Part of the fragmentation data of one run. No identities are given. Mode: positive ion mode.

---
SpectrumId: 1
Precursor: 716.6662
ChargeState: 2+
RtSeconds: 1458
mz_array: [89.6399, 91.9905, 95.0855, 105.0698, 117.0698, 122.0963, 131.0853, 145.1008, 187.1473, 355.3007, 358.3106, 367.3017, 372.3258, 375.3366, 384.3255, 386.3411, 387.3442, 388.3489, 401.3523, 403.3666, 404.3685, 667.6106]
intensity_array: [3, 4, 3, 59, 7, 10, 12, 4, 3, 12, 25, 4, 3, 5, 74, 100, 9, 7, 30, 20, 3, 7]

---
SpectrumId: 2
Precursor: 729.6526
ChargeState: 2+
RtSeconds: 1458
mz_array: [81.0696, 95.0853, 102.3265, 105.0697, 109.1007, 117.0698, 119.4055, 122.0961, 131.0854, 132.0894, 143.0855, 145.1012, 159.1174, 187.1480, 201.1632, 215.1787, 355.2988, 367.2988, 383.3300, 384.3250, 385.3286, 386.3406, 387.3436, 401.3521, 402.3541, 403.3651, 412.3571, 429.3846, 556.5117, 666.6010, 693.6260]
intensity_array: [5, 6, 4, 63, 4, 26, 3, 9, 30, 4, 4, 10, 5, 4, 6, 6, 14, 5, 9, 100, 26, 34, 7, 42, 15, 9, 69, 31, 3, 5, 5]

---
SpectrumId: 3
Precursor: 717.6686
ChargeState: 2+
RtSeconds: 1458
mz_array: [81.0703, 105.0698, 106.0730, 117.0697, 119.0855, 120.0803, 122.0963, 131.0854, 143.0852, 145.1010, 157.1005, 201.1640, 215.1786, 258.1849, 353.2800, 355.2983, 358.3102, 359.3131, 365.2824, 367.2967, 372.3252, 382.3104, 384.3251, 385.3275, 386.3425, 387.3446, 399.3354, 400.3192, 401.3520, 402.3552, 403.3655, 404.3716, 417.3460, 663.5786, 681.5821, 697.2372]
intensity_array: [5, 100, 6, 20, 5, 4, 21, 18, 9, 8, 7, 5, 5, 4, 5, 14, 6, 9, 5, 7, 26, 26, 91, 24, 23, 35, 25, 18, 45, 10, 4, 9, 31, 9, 5, 5]

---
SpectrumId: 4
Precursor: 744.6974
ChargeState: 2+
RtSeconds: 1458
mz_array: [59.0491, 59.0605, 60.0809, 105.0697, 117.0699, 122.0961, 131.0855, 145.1008, 355.2998, 367.2997, 382.3088, 384.3253, 386.3409, 399.3361, 401.3521, 403.3682, 414.3742, 667.6103]
intensity_array: [3, 12, 15, 51, 7, 11, 13, 5, 11, 4, 6, 76, 100, 5, 35, 26, 4, 8]

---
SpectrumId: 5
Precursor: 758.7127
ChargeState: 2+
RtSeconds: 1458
mz_array: [53.8046, 58.0653, 61.7685, 65.5339, 71.8931, 74.0964, 79.8646, 80.1087, 105.0697, 107.2680, 117.0694, 131.0853, 145.1012, 173.1324, 192.0057, 272.2014, 355.2980, 384.3247, 386.3384, 391.3069, 399.3880, 401.3533, 412.3576, 414.3716, 431.3992, 661.4698, 668.4881, 780.0247]
intensity_array: [4, 11, 4, 4, 4, 100, 4, 4, 48, 4, 11, 13, 8, 4, 4, 5, 9, 72, 22, 5, 5, 45, 5, 79, 17, 5, 6, 5]

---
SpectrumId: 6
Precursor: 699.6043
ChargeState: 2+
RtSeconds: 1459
mz_array: [50.3577, 50.4003, 59.7399, 60.9775, 64.5885, 75.1084, 91.0547, 95.0854, 102.4559, 105.0697, 117.0697, 120.0809, 122.0963, 128.6182, 131.0857, 140.9584, 143.0851, 144.1992, 145.1011, 159.1167, 187.1479, 272.2028, 286.2171, 355.2989, 382.3113, 384.3251, 399.3363, 400.3109, 400.3618, 401.3514, 417.3465, 663.5808]
intensity_array: [4, 4, 5, 3, 4, 4, 5, 7, 5, 81, 16, 6, 13, 5, 26, 5, 7, 4, 10, 5, 5, 7, 5, 14, 35, 100, 30, 8, 30, 39, 18, 14]

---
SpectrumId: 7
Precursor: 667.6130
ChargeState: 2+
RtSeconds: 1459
mz_array: [83.0851, 91.9910, 95.0850, 100.1120, 101.1153, 105.0698, 117.0704, 117.1386, 122.0961, 131.0851, 143.0856, 145.1009, 187.1479, 201.1643, 355.2995, 365.3590, 366.3693, 367.3017, 367.3736, 368.3795, 368.8201, 381.3818, 382.3860, 383.3930, 384.3256, 384.4020, 385.4048, 386.3412, 401.3513, 403.3659, 649.6514, 654.5726]
intensity_array: [4, 4, 4, 47, 13, 87, 13, 11, 6, 17, 4, 7, 4, 3, 10, 8, 7, 4, 9, 6, 3, 15, 28, 28, 48, 31, 21, 100, 7, 5, 32, 3]

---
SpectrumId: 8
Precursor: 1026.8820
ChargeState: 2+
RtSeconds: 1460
mz_array: [72.6476, 77.4764, 81.5031, 84.0803, 92.3744, 95.0852, 95.3185, 103.2122, 130.1293, 131.0854, 144.5582, 174.6807, 274.8515, 296.4577, 326.8609, 384.3260, 401.3507, 498.7353, 601.7531, 660.6315, 697.4671, 845.3421]
intensity_array: [25, 30, 25, 33, 30, 35, 27, 29, 31, 38, 30, 29, 32, 29, 36, 100, 61, 37, 36, 39, 50, 42]

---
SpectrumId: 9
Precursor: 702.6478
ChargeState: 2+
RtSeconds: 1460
mz_array: [83.0854, 95.0855, 105.0698, 106.0731, 117.0696, 118.0729, 122.0962, 131.0854, 132.0886, 145.1012, 159.1165, 173.1325, 187.1480, 201.1636, 355.2985, 356.3021, 358.3105, 367.2992, 368.3024, 375.3350, 384.3254, 385.3287, 401.3521, 402.3553, 666.5986]
intensity_array: [3, 3, 45, 8, 19, 5, 6, 27, 7, 10, 4, 4, 5, 3, 13, 13, 16, 4, 5, 4, 86, 100, 37, 48, 14]

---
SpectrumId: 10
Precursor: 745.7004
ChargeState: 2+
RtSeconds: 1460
mz_array: [59.0492, 59.0605, 60.0809, 105.0697, 106.0728, 109.1012, 117.0697, 122.0964, 131.0854, 145.1011, 159.1164, 213.7145, 355.2998, 356.3043, 356.3452, 367.3000, 384.3252, 385.3289, 386.3402, 387.3448, 401.3521, 402.3537, 403.3661, 404.3716, 417.3461, 550.7410, 664.5775, 665.5949, 668.6137]
intensity_array: [4, 5, 10, 42, 4, 3, 13, 7, 12, 5, 3, 3, 12, 4, 3, 4, 100, 34, 36, 49, 56, 14, 8, 9, 4, 3, 4, 14, 8]

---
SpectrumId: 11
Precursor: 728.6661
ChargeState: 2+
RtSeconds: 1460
mz_array: [60.0811, 64.9807, 68.4347, 88.7744, 104.6879, 105.0697, 108.5527, 113.9422, 117.0701, 122.0967, 131.0850, 131.1055, 144.1338, 145.1015, 174.4192, 201.1629, 272.8918, 284.0108, 308.7807, 355.2970, 356.5536, 367.2981, 384.3251, 386.3402, 401.3517, 403.3664, 470.0987, 647.6331, 665.5923, 749.7040, 755.5768]
intensity_array: [4, 3, 4, 4, 3, 32, 4, 3, 14, 7, 18, 3, 4, 6, 3, 5, 4, 3, 3, 17, 4, 5, 100, 32, 50, 6, 4, 6, 7, 4, 4]

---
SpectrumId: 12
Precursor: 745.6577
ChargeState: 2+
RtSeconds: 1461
mz_array: [59.0605, 60.0808, 77.4241, 105.0699, 106.0732, 117.0697, 122.0963, 126.3798, 131.0856, 143.0855, 145.1013, 167.0688, 173.1324, 187.1480, 201.1639, 212.8467, 251.5900, 346.9519, 355.2992, 356.3044, 367.2969, 384.3258, 385.3283, 386.3408, 387.3443, 401.3523, 402.3527, 403.3674, 404.3698, 665.5930, 668.6136]
intensity_array: [7, 13, 3, 44, 7, 14, 9, 3, 19, 5, 8, 3, 6, 4, 5, 4, 3, 4, 11, 6, 6, 100, 33, 45, 50, 65, 21, 11, 10, 17, 6]

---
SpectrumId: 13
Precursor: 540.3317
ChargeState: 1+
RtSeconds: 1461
mz_array: [50.9329, 59.0980, 66.1180, 66.7160, 69.6392, 86.8062, 87.4203, 89.2258, 110.1472, 121.1318, 215.3495]
intensity_array: [57, 71, 66, 67, 74, 78, 76, 78, 73, 73, 100]

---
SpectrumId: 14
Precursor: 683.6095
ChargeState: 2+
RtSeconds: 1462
mz_array: [83.0857, 91.9977, 100.1119, 101.1155, 103.2149, 105.0697, 117.0697, 117.1384, 122.0961, 131.0854, 145.1012, 159.1164, 187.1467, 355.2991, 364.3575, 365.3593, 366.3643, 367.2955, 381.3832, 382.3396, 382.3864, 383.3890, 384.3250, 386.3409, 395.7358, 401.3515, 515.8555, 645.6285, 647.6339]
intensity_array: [3, 4, 54, 12, 3, 25, 15, 9, 4, 23, 5, 4, 4, 13, 10, 18, 8, 7, 38, 5, 68, 51, 100, 4, 4, 36, 3, 4, 89]

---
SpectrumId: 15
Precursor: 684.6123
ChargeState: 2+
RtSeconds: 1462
mz_array: [83.0855, 95.0854, 95.4858, 100.1118, 101.1154, 105.0697, 106.0731, 117.0696, 117.1381, 118.0497, 118.0732, 122.0964, 131.0852, 132.0885, 135.1168, 143.0851, 145.1008, 201.1639, 355.2977, 356.3017, 364.3593, 365.3591, 368.3006, 381.3816, 382.3874, 383.3903, 384.3247, 384.3916, 385.3290, 386.3395, 401.3549, 402.3553, 483.2512, 514.9547, 646.6328, 648.6418]
intensity_array: [6, 6, 5, 37, 9, 62, 9, 28, 5, 15, 9, 9, 31, 6, 5, 5, 14, 5, 11, 11, 7, 12, 7, 11, 39, 49, 88, 15, 100, 22, 19, 36, 5, 4, 6, 55]

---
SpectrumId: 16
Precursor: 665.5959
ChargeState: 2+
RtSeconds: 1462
mz_array: [83.0854, 100.1119, 117.1385, 364.3561, 366.3730, 381.3830, 383.3988, 384.3253, 647.6436]
intensity_array: [4, 94, 20, 22, 21, 100, 93, 4, 66]

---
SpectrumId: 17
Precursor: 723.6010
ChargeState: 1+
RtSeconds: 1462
mz_array: [59.0493, 59.0605, 110.1341, 186.1749, 195.0359, 610.8385, 723.5998]
intensity_array: [1, 3, 1, 1, 1, 2, 100]

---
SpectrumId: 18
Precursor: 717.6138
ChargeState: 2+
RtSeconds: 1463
mz_array: [69.0696, 95.0854, 105.0697, 106.0728, 117.0699, 120.0805, 122.0966, 131.0852, 143.0852, 145.1007, 155.0851, 157.1008, 169.1014, 183.1165, 258.1851, 355.3010, 358.3111, 359.3126, 367.2991, 372.3254, 382.3086, 384.3258, 385.3293, 386.3409, 387.3445, 399.3373, 400.3190, 401.3529, 402.3555, 403.3687, 404.3708, 417.3474, 626.0649, 663.5764, 668.6161, 681.5817]
intensity_array: [4, 6, 100, 6, 22, 4, 18, 25, 5, 6, 5, 5, 4, 4, 6, 17, 10, 7, 4, 26, 17, 100, 25, 36, 43, 23, 15, 32, 13, 8, 9, 31, 4, 11, 4, 4]

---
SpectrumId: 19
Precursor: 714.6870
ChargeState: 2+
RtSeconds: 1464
mz_array: [105.0697, 106.0732, 109.1013, 117.0698, 121.1010, 122.0964, 131.0856, 135.1167, 147.1165, 161.1321, 358.3092, 369.3501, 384.3266, 385.3290, 386.3411, 387.3471, 401.3533, 403.3683, 414.3707, 415.3759]
intensity_array: [53, 4, 3, 4, 3, 5, 6, 4, 5, 4, 3, 14, 10, 12, 100, 3, 4, 17, 16, 20]

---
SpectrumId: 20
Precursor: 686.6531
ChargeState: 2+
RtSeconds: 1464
mz_array: [95.0854, 105.0698, 106.0732, 117.0695, 122.0961, 131.0854, 132.0888, 145.1008, 159.1165, 294.2792, 355.2968, 356.3016, 384.3257, 385.3287, 386.3409, 387.3443, 401.3507, 402.3549, 403.3680, 404.3702]
intensity_array: [3, 88, 16, 12, 9, 16, 4, 6, 3, 3, 5, 8, 36, 51, 83, 100, 11, 17, 13, 13]

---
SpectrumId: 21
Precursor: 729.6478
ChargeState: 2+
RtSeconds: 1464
mz_array: [81.0698, 91.9923, 95.0855, 105.0698, 117.0696, 122.0963, 131.0852, 135.0383, 145.1012, 159.1166, 160.8378, 171.1169, 173.1334, 187.1480, 201.1639, 229.1937, 355.2595, 355.2982, 383.3287, 384.3251, 385.3285, 386.3420, 387.3444, 401.3520, 402.3569, 403.3665, 412.3563, 429.3846, 588.0020, 666.5965, 693.6231]
intensity_array: [6, 5, 4, 52, 26, 8, 31, 3, 11, 5, 3, 4, 4, 7, 5, 4, 4, 16, 13, 100, 30, 40, 11, 49, 11, 8, 67, 30, 3, 4, 9]

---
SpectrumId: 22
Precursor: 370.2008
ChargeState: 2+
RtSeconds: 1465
mz_array: [61.3412, 70.0651, 71.0850, 81.0696, 84.0805, 86.0598, 88.6995, 95.0855, 96.0890, 105.1535, 107.0490, 109.1008, 110.0598, 110.0963, 114.2280, 121.0648, 126.0911, 128.0709, 133.0647, 134.5241, 135.1164, 136.1194, 145.0647, 147.1164, 161.1320, 162.1356, 198.1864, 198.2036, 199.1882, 217.4490, 222.1126, 258.1479, 272.6322, 328.1534, 352.1908, 370.2007]
intensity_array: [1, 3, 1, 2, 7, 5, 1, 2, 2, 1, 3, 2, 2, 1, 1, 1, 2, 2, 2, 1, 2, 2, 2, 2, 4, 2, 3, 1, 4, 2, 3, 1, 1, 9, 4, 100]

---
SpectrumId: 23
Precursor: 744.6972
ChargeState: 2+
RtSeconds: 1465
mz_array: [59.0605, 60.0809, 105.0698, 117.0696, 122.0962, 131.0854, 145.1012, 355.2995, 367.2976, 382.3097, 384.3254, 386.3410, 399.3349, 400.3620, 401.3516, 403.3672, 417.3473, 663.5763, 667.6088]
intensity_array: [11, 17, 52, 9, 11, 13, 6, 12, 5, 6, 78, 100, 5, 3, 36, 23, 4, 4, 11]

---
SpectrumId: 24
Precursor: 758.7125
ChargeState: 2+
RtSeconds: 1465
mz_array: [57.0699, 58.0652, 59.2158, 74.0963, 89.0526, 91.9910, 95.0847, 105.0698, 117.0696, 121.0238, 122.0963, 130.6854, 131.0855, 145.1018, 190.1255, 251.8916, 252.6820, 355.3002, 384.3250, 386.3403, 401.3527, 412.3567, 414.3725, 431.3979, 695.6441]
intensity_array: [3, 9, 3, 100, 5, 5, 4, 48, 11, 3, 8, 4, 16, 4, 4, 4, 4, 9, 60, 18, 28, 6, 73, 13, 8]

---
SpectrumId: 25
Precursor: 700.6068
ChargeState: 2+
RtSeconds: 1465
mz_array: [53.2889, 73.4916, 77.7899, 105.0697, 106.0729, 117.0695, 122.0965, 131.0854, 141.7723, 143.0170, 143.0850, 145.1009, 155.1403, 191.9780, 251.8769, 272.5681, 307.7878, 355.2989, 356.2991, 380.4681, 382.3103, 383.3103, 384.3248, 385.3297, 386.3412, 392.8072, 400.3531, 401.3541, 402.3553, 403.6983, 417.3448, 682.6097]
intensity_array: [7, 7, 7, 100, 14, 17, 12, 21, 8, 10, 9, 9, 7, 8, 9, 8, 9, 15, 15, 8, 14, 15, 72, 53, 61, 8, 9, 27, 27, 9, 11, 12]

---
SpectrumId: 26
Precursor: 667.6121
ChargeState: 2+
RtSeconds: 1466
mz_array: [81.0697, 83.0855, 91.9916, 95.0852, 100.1118, 101.1152, 105.0698, 109.1012, 117.0697, 117.1384, 118.1416, 119.0852, 122.0962, 131.0852, 143.0856, 145.1010, 154.9130, 173.1315, 354.7777, 355.2978, 365.3589, 366.3665, 367.2975, 367.3742, 381.3841, 382.3855, 383.3926, 384.3257, 384.4013, 385.4075, 386.3410, 401.3530, 403.3660, 483.6308, 649.6504, 677.6071]
intensity_array: [6, 8, 5, 6, 57, 16, 85, 5, 16, 12, 3, 3, 10, 17, 4, 10, 4, 5, 3, 10, 5, 9, 5, 8, 14, 39, 32, 52, 33, 19, 100, 4, 5, 4, 45, 3]

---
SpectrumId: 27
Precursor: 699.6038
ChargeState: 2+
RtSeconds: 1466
mz_array: [51.1301, 60.1264, 61.2875, 74.6211, 85.2948, 91.9917, 95.0854, 97.9190, 104.2446, 105.0698, 108.0811, 108.2076, 109.1009, 110.1426, 117.0699, 122.0964, 126.0731, 131.0855, 140.5552, 144.8742, 145.1012, 170.4318, 174.3017, 211.1487, 355.2986, 382.3095, 384.3253, 386.3406, 399.3366, 399.3893, 400.3126, 400.3618, 401.3527, 417.3469, 663.5802, 681.5848]
intensity_array: [4, 4, 4, 4, 4, 8, 6, 4, 4, 83, 6, 4, 6, 4, 21, 15, 4, 19, 4, 5, 8, 4, 6, 5, 17, 36, 100, 6, 37, 5, 9, 26, 44, 15, 14, 6]

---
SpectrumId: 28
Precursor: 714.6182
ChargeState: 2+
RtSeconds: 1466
mz_array: [57.0700, 58.0652, 81.0699, 83.0853, 95.0854, 105.0697, 106.0731, 107.0855, 109.1010, 111.1168, 117.0698, 122.0964, 131.0853, 135.1169, 147.1169, 149.1323, 161.1323, 175.1473, 369.3516, 384.3258, 385.3289, 386.3409, 401.3525, 403.3676, 414.3723, 415.3749]
intensity_array: [3, 3, 3, 4, 4, 54, 3, 4, 4, 3, 3, 6, 5, 7, 8, 4, 7, 4, 23, 10, 8, 100, 4, 15, 17, 17]

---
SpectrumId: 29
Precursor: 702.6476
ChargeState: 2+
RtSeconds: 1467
mz_array: [95.0854, 105.0697, 106.0731, 117.0697, 118.0729, 122.0962, 131.0854, 132.0885, 145.1010, 146.1041, 159.1167, 173.1322, 187.1476, 215.1794, 355.2987, 356.3026, 358.3100, 367.2978, 368.3020, 375.3347, 384.3254, 385.3287, 401.3521, 402.3552, 666.5988]
intensity_array: [4, 35, 6, 19, 4, 5, 20, 5, 9, 3, 3, 4, 4, 3, 13, 13, 16, 4, 5, 4, 81, 100, 36, 48, 14]

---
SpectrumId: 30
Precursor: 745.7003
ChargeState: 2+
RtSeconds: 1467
mz_array: [59.0603, 60.0809, 60.9852, 105.0697, 110.5258, 117.0695, 122.0963, 131.0853, 145.1009, 157.1016, 351.0357, 355.2992, 382.3101, 384.3250, 385.3279, 386.3406, 387.3441, 401.3525, 402.3540, 403.3664, 404.3703, 459.5016, 665.5988, 668.6149, 676.7656]
intensity_array: [5, 15, 3, 44, 3, 9, 7, 13, 5, 3, 3, 13, 4, 100, 35, 34, 44, 56, 19, 12, 7, 3, 19, 8, 4]

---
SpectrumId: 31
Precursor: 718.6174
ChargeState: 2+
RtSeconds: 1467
mz_array: [51.1481, 54.5206, 60.3250, 72.6646, 74.3155, 89.9673, 90.6311, 105.0696, 106.0738, 117.0696, 118.0722, 122.0960, 131.0852, 292.4470, 372.3262, 372.4785, 373.3293, 382.3062, 383.3132, 384.3261, 385.3296, 386.3339, 387.3450, 388.3473, 399.3360, 400.3309, 401.3528, 402.3538, 417.3473, 418.3503, 467.9105, 561.3341, 664.5928]
intensity_array: [8, 8, 8, 8, 8, 9, 9, 100, 16, 22, 12, 17, 21, 9, 16, 12, 15, 17, 27, 56, 60, 15, 23, 17, 11, 14, 14, 29, 19, 31, 9, 10, 14]

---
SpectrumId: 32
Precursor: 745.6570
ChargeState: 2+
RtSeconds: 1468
mz_array: [59.0606, 60.0809, 91.9918, 105.0698, 106.0732, 117.0697, 120.0810, 122.0962, 131.0854, 138.2155, 144.2270, 145.1009, 159.1171, 197.1321, 325.2154, 328.9733, 334.9803, 355.2986, 356.3027, 367.2971, 384.3255, 385.3292, 386.3412, 387.3442, 401.3526, 402.3557, 403.3672, 404.3705, 484.2021, 602.9991, 665.5943, 668.6124, 695.6675]
intensity_array: [5, 14, 6, 47, 6, 15, 4, 8, 14, 3, 3, 7, 5, 3, 3, 4, 3, 12, 4, 6, 100, 37, 44, 47, 57, 19, 11, 16, 3, 4, 19, 6, 4]

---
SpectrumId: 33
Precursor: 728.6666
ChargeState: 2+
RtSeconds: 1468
mz_array: [66.8544, 86.4117, 91.5619, 100.1117, 105.0698, 117.0696, 122.0961, 131.0854, 145.1010, 155.0855, 181.2914, 215.2698, 259.4940, 272.6178, 296.4534, 355.1467, 355.2982, 356.1573, 367.2967, 382.3861, 384.3254, 386.3400, 401.3521, 403.3681, 467.7398, 483.0781, 665.5936]
intensity_array: [4, 4, 4, 4, 37, 13, 9, 21, 11, 4, 4, 4, 5, 5, 5, 4, 15, 4, 5, 6, 100, 35, 47, 8, 4, 5, 10]

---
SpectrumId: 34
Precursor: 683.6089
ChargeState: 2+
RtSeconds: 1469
mz_array: [55.0543, 83.0854, 95.0853, 97.1013, 100.1119, 101.1153, 105.0697, 117.0698, 117.1385, 120.0807, 122.0962, 131.0855, 143.0849, 145.1006, 159.1169, 171.1168, 173.1317, 187.1476, 201.1634, 355.2993, 364.3563, 365.3596, 366.3629, 367.2968, 381.3829, 382.3862, 383.3900, 384.3254, 386.3414, 401.3518, 647.6348]
intensity_array: [3, 5, 3, 3, 71, 19, 37, 21, 15, 3, 4, 23, 5, 10, 4, 3, 4, 4, 3, 17, 8, 20, 14, 4, 41, 92, 59, 100, 6, 34, 91]

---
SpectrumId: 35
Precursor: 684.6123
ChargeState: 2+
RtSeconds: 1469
mz_array: [81.0700, 100.1119, 101.1153, 105.0698, 106.0730, 117.0697, 117.1382, 118.0499, 118.0729, 122.0960, 131.0853, 132.0885, 143.0860, 145.1009, 173.1316, 187.1477, 355.2999, 356.3015, 365.3593, 366.3643, 367.2990, 367.3660, 368.3026, 381.3826, 382.3865, 383.3897, 384.3253, 384.3932, 385.3290, 386.3395, 387.3463, 401.3533, 402.3553, 646.6279, 648.6386, 666.5980]
intensity_array: [5, 35, 13, 60, 8, 27, 7, 12, 5, 5, 30, 6, 6, 9, 6, 5, 11, 9, 7, 11, 5, 5, 6, 11, 43, 41, 74, 26, 100, 18, 8, 27, 36, 6, 52, 5]

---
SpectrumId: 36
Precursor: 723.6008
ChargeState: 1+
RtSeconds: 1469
mz_array: [59.0494, 59.0605, 91.9909, 122.0548, 150.9203, 177.1680, 255.0794, 492.0980, 697.1180, 723.5995]
intensity_array: [2, 3, 2, 1, 1, 1, 1, 1, 1, 100]

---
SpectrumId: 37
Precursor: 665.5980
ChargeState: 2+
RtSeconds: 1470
mz_array: [83.0854, 100.1120, 117.1385, 364.3571, 366.3726, 381.3833, 383.3989, 384.3260, 647.6440]
intensity_array: [6, 100, 20, 28, 22, 94, 96, 5, 68]

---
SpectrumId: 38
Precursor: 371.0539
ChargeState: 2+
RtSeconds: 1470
mz_array: [57.0699, 71.0854, 101.0595, 111.0440, 116.9677, 129.0543, 134.9785, 147.0651, 195.0358, 268.9490, 310.9960, 329.0050]
intensity_array: [5, 5, 13, 12, 50, 23, 3, 8, 100, 10, 6, 4]

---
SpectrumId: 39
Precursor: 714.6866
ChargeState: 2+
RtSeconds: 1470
mz_array: [58.0653, 105.0697, 117.0700, 122.0961, 131.0851, 355.3003, 358.3098, 369.3503, 384.3245, 385.3300, 386.3410, 387.3429, 401.3513, 402.3539, 403.3680, 414.3730, 415.3743]
intensity_array: [4, 58, 3, 7, 6, 4, 4, 5, 13, 10, 100, 4, 5, 3, 19, 16, 23]

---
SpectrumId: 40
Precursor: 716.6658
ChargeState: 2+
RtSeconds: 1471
mz_array: [60.0809, 105.0697, 106.0730, 117.0694, 122.0962, 131.0853, 145.1008, 187.1465, 355.2988, 358.3102, 367.2971, 372.3252, 375.3351, 384.3250, 386.3408, 387.3412, 388.3468, 401.3514, 403.3674, 667.6108, 686.6659]
intensity_array: [3, 59, 3, 7, 7, 12, 3, 3, 10, 22, 4, 5, 7, 70, 100, 11, 8, 33, 22, 6, 4]

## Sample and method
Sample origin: Homo sapiens
Mass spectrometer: Thermo Q Exactive Orbitrap
Run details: genotype: wild type; material: lung cancer cells; treatment: 13C3 serine tracer; method: reversed phase C30, positive mode; strain: A549; time: 24 hours
Dataset: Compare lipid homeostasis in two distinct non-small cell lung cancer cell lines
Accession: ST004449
